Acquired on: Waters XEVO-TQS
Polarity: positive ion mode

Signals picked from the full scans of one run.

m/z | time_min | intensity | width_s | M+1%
326.498 | 0.16 | 1.5e7 | 12 | -
402.035 | 0.18 | 1.3e7 | 6 | -
570.707 | 0.30 | 1.6e7 | 18 | -
687.075 | 0.30 | 1.3e7 | 6 | -
460.608 | 0.32 | 1.6e7 | 20 | -
686.947 | 0.32 | 1.4e7 | 15 | -
402.419 | 0.35 | 1.5e7 | 21 | -
157.615 | 0.35 | 1.4e7 | 13 | -
612.313 | 0.37 | 1.5e7 | 20 | -
760.747 | 0.37 | 1.2e7 | 8 | -
158.255 | 0.39 | 1.6e7 | 19 | -
326.498 | 0.42 | 1.4e7 | 16 | -
326.049 | 0.44 | 1.5e7 | 11 | -
537.037 | 0.44 | 1.3e7 | 7 | -
537.101 | 0.46 | 1.3e7 | 12 | -
402.483 | 0.48 | 1.4e7 | 10 | -
488.517 | 0.48 | 1.4e7 | 8 | -
686.627 | 0.48 | 1.3e7 | 4 | -
362.794 | 0.49 | 1.4e7 | 15 | -
326.561 | 0.53 | 1.3e7 | 12 | -
542.478 | 0.56 | 1.6e7 | 38 | -
488.325 | 0.56 | 1.5e7 | 19 | -
402.291 | 0.56 | 1.4e7 | 12 | -
415.030 | 0.62 | 1.7e7 | 5 | -
609.369 | 0.62 | 1.3e7 | 11 | -
687.139 | 0.62 | 1.3e7 | 7 | -
686.883 | 0.64 | 1.6e7 | 18 | -
760.555 | 0.64 | 1.5e7 | 33 | -
535.501 | 0.64 | 1.4e7 | 14 | -
537.165 | 0.64 | 1.4e7 | 8 | -
686.819 | 0.64 | 1.4e7 | 11 | -
537.101 | 0.64 | 1.4e7 | 8 | -
686.627 | 0.65 | 1.5e7 | 8 | -
536.845 | 0.65 | 1.4e7 | 7 | -
760.747 | 0.65 | 1.3e7 | 30 | -
760.619 | 0.67 | 1.5e7 | 25 | -
761.131 | 0.69 | 1.4e7 | 6 | -
834.354 | 0.69 | 1.4e7 | 6 | -
145.131 | 0.71 | 1.7e7 | 12 | -
686.691 | 0.71 | 1.5e7 | 13 | -
